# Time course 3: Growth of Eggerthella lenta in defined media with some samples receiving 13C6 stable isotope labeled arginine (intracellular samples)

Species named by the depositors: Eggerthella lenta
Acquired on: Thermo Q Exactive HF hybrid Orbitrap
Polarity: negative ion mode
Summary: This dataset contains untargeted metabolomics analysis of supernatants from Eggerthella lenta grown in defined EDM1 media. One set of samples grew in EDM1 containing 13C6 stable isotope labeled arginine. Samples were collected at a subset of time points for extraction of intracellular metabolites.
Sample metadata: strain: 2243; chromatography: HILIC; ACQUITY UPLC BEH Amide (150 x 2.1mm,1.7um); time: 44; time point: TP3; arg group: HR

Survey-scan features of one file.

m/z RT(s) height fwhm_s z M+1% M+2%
97.9651 373 2.6e4 3 - - -
172.9580 373 2.5e4 23 - - -
306.0766 373 2.4e4 3 - - -
255.0391 373 2.1e4 3 - - -
200.0234 373 1.5e4 54 - - -
173.0043 374 3.5e4 43 - - -
91.0085 374 1.8e4 11 - - -
140.9862 376 6.9e4 23 - - -
113.0085 376 1.6e4 21 - - -
102.0197 376 1.2e5 23 - - -
258.9160 376 9.5e4 111 - - -
285.2035 376 9.3e4 3 - - -
331.2092 376 2.8e4 3 - - -
119.0170 376 2.0e4 61 - - -
219.0777 376 2.0e4 5 - - -
394.8912 376 1.7e4 19 - - -
472.8343 378 1.6e4 22 - - -
130.0509 379 1.2e5 5 - - -
187.9073 379 4.0e4 5 - - -
61.9790 379 3.7e4 5 - - -
187.8121 379 3.4e4 8 - - -
160.8785 379 3.3e4 11 - - -
259.1124 379 2.5e4 4 - - -
189.9046 379 2.5e4 16 - - -
187.8510 379 2.2e4 7 - - -
195.9061 379 1.5e4 13 - - -
160.8361 379 1.5e4 4 - - -
90.9882 382 5.3e4 27 - - -
212.0178 382 1.9e4 22 - - -
142.9818 382 2.5e4 34 - - -
146.0460 383 3.0e4 22 - - -
189.8659 383 2.4e4 21 - - -
104.9539 383 1.9e4 38 - - -
160.8343 383 1.8e4 10 - - -
117.0212 383 1.6e4 13 - - -
250.8845 383 1.5e4 19 - - -
174.9562 385 2.7e4 72 - - -
187.8151 386 4.7e4 9 - - -
408.8235 386 4.5e4 46 - - -
162.8014 386 3.8e4 16 - - -
186.8977 386 3.5e4 19 - - -
330.8073 386 2.8e4 80 - - -
316.8749 386 2.1e4 10 - - -
384.8464 386 2.1e4 21 - - -
289.8858 386 1.7e4 20 - - -
164.7974 386 1.5e4 14 - - -
241.8992 387 1.0e5 20 - - -
102.9569 388 5.1e4 39 - - -
90.9874 388 4.7e4 4 - - -
61.9969 388 3.9e4 14 - - -
170.8841 388 2.8e4 19 - - -
187.8517 388 2.7e4 16 - - -
168.9811 388 2.0e4 39 - - -
100.9048 388 1.7e4 5 - - -
212.1295 388 1.7e4 4 - - -
243.8994 388 4.0e4 19 - - -
208.9348 389 1.7e4 12 - - -
168.8871 390 9.7e4 20 - - -
212.8848 390 6.0e4 20 - - -
138.8602 390 5.3e4 62 - - -
162.8028 390 3.5e4 4 - - -
248.8873 390 3.1e4 48 - - -
265.8775 390 2.5e4 21 - - -
189.8124 390 2.4e4 4 - - -
462.8056 390 1.6e4 27 - - -
61.9903 390 1.5e4 4 - - -
245.8950 390 1.5e4 19 - - -
180.8997 390 2.2e5 90 - - -
187.9088 390 4.5e4 10 - - -
326.9036 390 4.1e4 46 - - -
385.8739 390 3.7e4 50 1 25 -
387.8427 390 1.8e4 5 - - -
130.8751 390 1.7e4 21 - - -
486.7666 390 1.7e4 19 - - -
132.8955 390 1.6e4 19 - - -
335.8913 391 1.0e5 40 - - -
170.8334 391 2.3e4 11 - - -
273.8913 391 2.2e4 8 - - -
358.8469 391 1.7e4 8 - - -
331.9328 392 2.8e4 61 - - -
196.8944 392 2.4e4 10 - - -
136.9098 393 1.0e5 99 - - -
182.8967 393 7.8e4 87 - - -
376.8127 393 5.7e4 84 - - -
122.8941 393 3.4e4 21 - - -
186.8645 393 3.0e4 13 - - -
128.8781 394 1.4e5 23 - - -
119.9470 394 8.1e4 47 - - -
162.8312 394 7.0e4 4 - - -
162.8493 394 5.7e4 9 - - -
357.8808 394 5.5e4 2 - - -
169.8339 394 4.6e4 5 - - -
167.8369 394 3.4e4 4 - - -
225.8976 394 3.2e4 2 - - -
313.8385 394 2.9e4 3 - - -
279.8574 394 2.5e4 8 - - -
269.8451 394 2.1e4 2 - - -
162.8784 395 1.2e5 3 - - -
162.8000 395 8.1e4 5 - - -
221.9029 395 1.0e5 12 - - -
96.9222 395 8.8e4 2 - - -
159.8452 395 8.3e4 4 - - -
177.8450 395 3.7e4 4 - - -
132.9463 396 9.1e4 7 - - -
93.0080 396 4.1e4 169 - - -
263.8895 397 2.1e5 8 - - -
301.8632 397 1.6e5 8 - - -
257.7412 397 1.5e5 7 - - -
220.8532 397 1.3e5 7 - - -
255.8347 397 9.2e4 4 - - -
220.8457 397 4.7e4 4 - - -
145.0699 397 2.6e4 9 - - -
131.0543 397 2.5e4 9 - - -
195.8194 397 1.7e5 3 - - -
160.8050 397 1.6e5 7 - - -
257.8351 397 9.5e4 5 - - -
72.9432 397 6.2e4 7 - - -
140.9759 397 6.0e4 3 - - -
217.8503 397 4.2e4 8 - - -
261.8206 397 4.1e4 7 - - -
164.7973 397 3.8e4 6 - - -
159.8603 397 3.8e4 12 - - -
82.9720 398 1.6e5 4 - - -
218.9409 398 7.0e4 4 - - -
160.8527 398 4.0e4 7 - - -
70.9461 399 9.8e4 5 - - -
158.8628 399 7.7e4 5 - - -
191.8166 399 5.5e4 6 - - -
63.9560 399 1.6e5 6 - - -
64.4553 399 1.5e5 6 - - -
63.9571 399 1.2e5 6 - - -
64.4563 399 1.1e5 6 - - -
195.0417 399 6.8e4 4 - - -
133.0667 399 6.8e4 14 - - -
184.8766 399 6.6e4 3 - - -
64.9555 399 5.3e4 4 - - -
184.0074 399 4.8e4 13 - - -
166.8660 399 4.7e4 8 - - -
283.8173 400 2.2e5 6 - - -
170.8481 400 2.0e5 3 - - -
285.8143 400 1.8e5 7 - - -
178.8339 400 1.7e5 3 - - -
234.8510 400 1.6e5 6 - - -
223.8396 400 1.2e5 6 - - -
222.8503 400 9.2e4 3 - - -
287.8113 400 8.4e4 3 - - -
64.9546 400 6.3e4 7 - - -
165.0557 400 5.7e4 5 - - -
205.7848 400 5.2e4 11 - - -
222.8426 400 4.8e4 7 - - -
262.8129 400 4.3e4 5 - - -
207.7816 400 4.3e4 7 - - -
236.8481 400 4.2e4 5 - - -
102.9488 400 3.3e4 3 - - -
199.7504 400 2.3e5 4 - - -
96.9697 401 2.2e5 9 - - -
192.0667 401 1.9e5 19 - - -
199.7564 401 1.8e5 8 - - -
267.8481 401 1.6e5 4 - - -
177.8367 401 1.2e5 5 - - -
129.0557 401 1.1e5 22 - - -
138.8815 401 1.1e5 3 - - -
140.8785 401 6.6e4 8 - - -
102.0197 401 2.2e5 14 - - -
181.8376 401 1.8e5 9 - - -
91.0191 401 5.2e4 26 - - -
176.0387 401 5.1e4 13 - - -
166.8360 402 1.5e5 8 - - -
129.0194 402 5.9e4 19 - - -
205.8923 402 4.6e4 6 - - -
196.5856 402 4.0e4 5 - - -
186.8656 402 3.6e4 5 - - -
206.8441 402 3.1e4 6 - - -
199.8170 403 1.2e5 6 - - -
168.8322 403 7.9e4 4 - - -
197.0267 403 4.2e4 5 - - -
109.0295 403 3.4e4 10 - - -
165.8440 403 1.9e5 7 - - -
211.8310 403 1.7e5 8 - - -
208.8370 403 1.0e5 8 - - -
201.7510 403 5.9e4 5 - - -
96.9222 403 5.4e4 4 - - -
195.8305 403 5.3e4 4 - - -
198.5942 403 5.0e4 5 - - -
203.1037 403 4.0e4 9 - - -
123.0088 403 3.8e4 8 - - -
115.0401 403 3.7e4 7 - - -
119.9470 403 3.5e4 4 - - -
162.8018 403 2.9e4 3 - - -
118.8997 403 2.7e4 5 - - -
178.0510 403 2.7e4 29 - - -
114.9341 404 1.1e5 8 - - -
436.6673 404 7.2e4 2 - - -
390.6820 404 6.8e4 3 - - -
174.8872 404 6.4e4 4 - - -
159.8546 404 4.2e4 6 - - -
210.8341 404 3.7e4 6 - - -
161.0456 404 2.2e4 9 - - -
417.6444 404 1.9e5 3 - - -
442.6579 404 9.6e4 3 - - -
